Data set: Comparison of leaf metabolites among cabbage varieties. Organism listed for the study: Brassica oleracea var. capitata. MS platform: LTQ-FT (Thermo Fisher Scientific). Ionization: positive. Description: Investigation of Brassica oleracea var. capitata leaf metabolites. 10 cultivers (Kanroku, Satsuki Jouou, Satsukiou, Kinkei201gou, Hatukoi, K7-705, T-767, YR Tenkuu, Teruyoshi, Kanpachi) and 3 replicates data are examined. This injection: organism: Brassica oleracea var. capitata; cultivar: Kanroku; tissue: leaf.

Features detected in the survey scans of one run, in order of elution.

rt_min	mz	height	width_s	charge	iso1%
47.18	308.000	3.1e4	31	-	-
47.18	1124.722	2.4e4	43	-	-
47.18	551.853	1.8e4	85	-	-
47.18	683.464	1.6e4	34	-	-
47.18	1104.704	1.1e4	33	-	-
47.21	897.627	8.2e3	34	-	-
47.24	725.474	1.1e4	43	-	-
47.24	1119.768	7.0e3	24	-	-
47.26	630.191	1.1e4	27	-	-
47.29	380.039	1.9e4	21	-	-
47.29	810.453	9.5e3	17	2	88
47.32	327.271	2.6e4	27	-	-
47.32	345.282	1.3e4	12	-	-
47.35	717.470	9.9e3	24	-	-
47.35	497.111	9.4e3	31	-	-
47.35	628.168	7.8e3	20	-	-
47.38	493.117	2.5e4	50	-	-
47.38	727.510	2.5e4	147	-	-
47.38	1318.758	1.0e4	43	-	-
47.38	757.520	8.1e3	27	-	-
47.41	1125.606	1.3e4	17	-	-
47.41	684.430	1.3e4	14	-	-
47.41	540.593	1.0e4	46	-	-
47.43	235.165	1.4e4	34	-	-
47.43	235.186	1.2e4	43	-	-
47.43	381.030	7.1e3	31	-	-
47.43	554.156	6.7e3	26	-	-
47.46	694.452	1.2e4	34	-	-
47.46	249.206	1.2e4	60	-	-
47.46	376.051	7.9e3	110	-	-
47.46	710.451	6.4e3	15	-	-
47.49	697.481	9.8e3	47	-	-
47.52	495.114	3.1e4	55	-	-
47.52	298.274	2.4e4	8	-	-
47.55	308.000	3.3e4	22	-	-
47.55	309.997	2.7e4	17	-	-
47.55	376.022	2.2e4	9	-	-
47.55	609.238	1.4e4	42	-	-
47.55	377.047	1.1e4	15	-	-
47.55	1123.534	1.0e4	32	-	-
47.55	727.329	8.2e3	15	-	-
47.58	541.281	2.2e4	17	-	-
47.60	539.595	9.8e3	19	-	-
47.63	359.751	1.2e4	19	-	-
47.63	631.397	6.8e3	20	-	-
47.63	811.878	6.5e3	22	-	-
47.66	1495.746	1.9e4	174	-	-
47.66	524.371	1.5e4	20	-	-
47.66	359.747	1.4e4	12	-	-
47.66	269.809	1.4e4	31	-	-
47.66	379.047	6.2e3	24	-	-
47.69	382.029	3.6e4	80	-	-
47.69	327.271	2.7e4	25	-	-
47.69	740.458	1.1e4	22	-	-
47.69	1140.578	1.1e4	36	-	-
47.75	310.310	2.0e4	34	-	-
47.75	712.491	1.2e4	14	-	-
47.77	1123.716	3.8e4	10	-	-
47.77	1121.732	1.2e4	87	-	-
47.77	756.517	1.1e4	43	-	-
47.77	1134.748	6.8e3	17	-	-
47.77	554.156	6.4e3	19	-	-
47.80	345.282	1.8e4	26	-	-
47.80	663.410	1.5e4	17	-	-
47.80	810.455	6.1e3	9	-	-
47.83	698.447	3.2e4	22	1	28
47.83	235.165	1.9e4	19	-	-
47.83	1101.768	9.8e3	12	-	-
47.86	539.608	1.5e4	13	-	-
47.86	1021.767	1.3e4	19	-	-
47.86	628.170	9.7e3	19	-	-
47.89	380.037	2.5e4	14	-	-
47.89	811.401	1.8e4	25	-	-
47.89	378.018	1.6e4	48	-	-
47.89	717.471	9.5e3	55	-	-
47.91	266.234	1.6e4	8	-	-
47.91	1101.615	1.2e4	75	1	99
47.91	856.542	1.0e4	7	-	-
47.91	710.471	7.9e3	8	-	-
47.94	1124.721	3.0e4	41	-	-
47.94	818.915	1.5e4	41	-	-
47.97	353.268	1.7e4	10	-	-
47.97	379.045	1.2e4	37	-	-
47.97	715.510	1.1e4	26	-	-
47.97	684.467	9.6e3	17	-	-
48.03	710.448	1.4e4	14	-	-
48.03	1317.753	1.4e4	39	-	-
48.06	714.507	2.7e4	93	-	-
48.06	327.271	2.7e4	17	-	-
48.09	709.467	1.6e4	12	-	-
48.12	693.420	1.6e4	12	-	-
48.12	1142.660	1.5e4	189	-	-
48.12	376.021	1.3e4	11	-	-
48.12	750.507	1.2e4	18	-	-
48.15	760.594	1.3e4	49	-	-
48.17	541.281	2.8e4	36	-	-
48.17	1104.707	1.2e4	11	-	-
48.17	235.165	1.2e4	7	-	-
48.17	716.509	1.1e4	18	-	-
48.20	1123.716	4.3e4	18	-	-
48.20	376.022	1.7e4	11	-	-
48.20	1118.763	1.0e4	66	-	-
48.23	308.000	3.3e4	48	-	-
48.23	309.997	2.4e4	18	-	-
48.23	850.545	1.1e4	20	-	-
48.23	611.169	1.0e4	42	-	-
48.26	641.270	1.4e4	34	-	-
48.26	810.958	9.1e3	44	-	-
48.26	657.411	9.0e3	29	-	-
48.26	1119.801	6.3e3	9	-	-
48.29	1318.756	1.1e4	49	-	-
48.29	1140.577	1.0e4	22	-	-
48.29	1102.616	1.0e4	29	-	-
48.29	640.287	9.3e3	62	-	-
48.32	1139.695	1.2e4	28	-	-
48.36	1101.612	8.3e3	11	-	-
48.39	380.038	2.1e4	18	-	-
48.39	556.173	1.9e4	115	-	-
48.39	266.232	1.8e4	7	-	-
48.39	726.344	1.3e4	15	-	-
48.42	738.549	1.5e4	18	1	51
48.45	537.149	2.1e4	35	-	-
48.45	1127.691	8.2e3	17	-	-
48.48	609.269	1.8e4	15	-	-
48.48	703.213	1.1e4	18	-	-
48.48	961.665	1.0e4	24	-	-
48.51	266.232	1.8e4	38	-	-
48.51	716.598	1.2e4	51	-	-
48.54	1124.721	3.4e4	20	-	-
48.54	1324.841	1.7e4	51	-	-
48.54	826.560	1.4e4	11	-	-
48.54	1118.792	1.1e4	29	-	-
48.57	716.534	3.9e4	49	1	41
48.57	463.130	1.8e4	52	-	-
48.57	376.021	1.6e4	22	-	-
48.57	223.535	8.2e3	15	-	-
48.57	1139.730	7.9e3	32	-	-
48.60	698.448	3.5e4	20	-	-
48.60	897.627	1.1e4	25	-	-
48.60	1085.692	1.1e4	7	-	-
48.60	851.251	9.7e3	16	-	-
48.63	381.035	4.4e4	38	-	-
48.63	382.029	3.1e4	13	-	-
48.63	309.997	2.4e4	34	-	-
48.63	1325.845	1.4e4	49	-	-
48.63	810.454	1.1e4	88	-	-
48.66	236.180	2.0e4	135	-	-
48.66	693.421	1.6e4	9	-	-
48.66	663.410	1.3e4	15	-	-
48.66	1107.676	1.1e4	40	-	-
48.66	715.511	1.1e4	18	-	-
48.66	1101.766	8.2e3	31	-	-
48.66	541.615	7.8e3	13	-	-
48.66	782.555	7.1e3	11	-	-
48.69	311.995	1.0e4	54	-	-
48.72	237.187	9.1e3	38	-	-
48.72	381.025	6.8e3	25	-	-
48.75	1123.716	4.5e4	11	-	-
48.75	327.271	2.3e4	7	-	-
48.75	540.593	8.1e3	42	-	-
48.78	716.553	1.7e4	21	-	-
48.78	1083.611	6.7e3	16	-	-
48.81	345.282	1.5e4	32	-	-
48.84	469.354	3.0e4	153	-	-
48.84	376.022	2.1e4	18	-	-
48.84	810.938	1.2e4	30	-	-
48.87	308.000	3.7e4	23	-	-
48.87	1139.573	1.6e4	127	1	74
48.87	1101.632	1.4e4	56	-	-
48.87	811.402	1.3e4	34	-	-
48.87	1101.767	9.4e3	24	-	-
48.87	382.039	6.9e3	21	-	-
48.87	1103.742	6.2e3	16	-	-
48.90	726.299	7.4e3	20	-	-
48.96	327.271	2.6e4	11	-	-
48.96	610.296	1.1e4	12	-	-
48.99	381.035	4.4e4	9	-	-
48.99	782.553	9.1e3	9	-	-
49.02	235.165	2.0e4	23	-	-
49.02	960.662	1.8e4	91	-	-
49.02	377.046	1.0e4	14	-	-
49.05	619.530	1.1e4	69	-	-
49.05	311.995	9.5e3	16	-	-
49.05	1123.793	9.5e3	14	-	-
49.05	850.544	8.3e3	14	-	-
49.05	712.492	7.6e3	10	-	-
49.08	716.525	1.7e4	8	-	-
49.10	379.044	1.1e4	19	-	-
49.13	1139.695	9.4e3	15	-	-
49.13	1102.616	7.0e3	10	-	-
49.16	327.271	2.5e4	14	-	-
49.16	378.019	1.7e4	13	-	-
49.16	623.287	1.1e4	24	-	-
49.16	1104.708	7.7e3	13	-	-
49.19	309.998	2.5e4	24	-	-
49.19	235.165	2.2e4	21	-	-
49.19	608.391	1.8e4	19	-	-
49.19	345.281	1.6e4	13	-	-
49.22	1124.721	3.6e4	46	-	-
49.22	308.000	3.0e4	8	-	-
